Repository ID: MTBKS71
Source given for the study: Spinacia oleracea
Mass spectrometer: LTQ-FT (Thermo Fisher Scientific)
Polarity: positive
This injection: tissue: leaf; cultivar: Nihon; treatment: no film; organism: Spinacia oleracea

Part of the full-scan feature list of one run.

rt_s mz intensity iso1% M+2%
1058 1105.666 1.4e4 - -
1058 460.712 1.2e4 - -
1058 368.573 9.3e3 - -
1059 614.280 1.5e4 - -
1063 389.108 1.8e4 - -
1063 406.135 1.4e4 - -
1063 691.091 1.2e4 - -
1063 503.215 1.2e4 - -
1063 469.354 1.1e4 - -
1063 308.001 8.7e3 - -
1063 921.442 8.6e3 - -
1063 394.918 7.8e3 - -
1065 369.166 2.5e4 - -
1065 550.178 1.4e4 - -
1065 810.387 1.4e4 - -
1066 552.857 1.4e4 - -
1066 309.998 9.0e3 - -
1066 304.640 7.2e3 - -
1068 790.060 1.1e4 - -
1068 567.906 1.0e4 - -
1068 567.705 9.9e3 - -
1068 541.615 7.7e3 - -
1068 249.206 7.4e3 - -
1070 236.184 1.8e4 - -
1070 1124.684 8.3e3 - -
1072 308.001 7.5e3 - -
1074 1095.277 2.3e4 - -
1074 1095.678 1.9e4 - -
1074 1095.074 1.4e4 - -
1074 473.202 1.1e4 - -
1074 394.900 1.0e4 - -
1074 658.737 8.7e3 - -
1076 1095.880 1.9e4 - -
1077 550.178 2.3e4 - -
1077 533.151 1.2e4 - -
1077 502.592 8.5e3 - -
1079 791.295 2.7e4 85 -
1079 791.044 1.7e4 - -
1079 792.045 1.6e4 - -
1081 392.021 1.8e4 - -
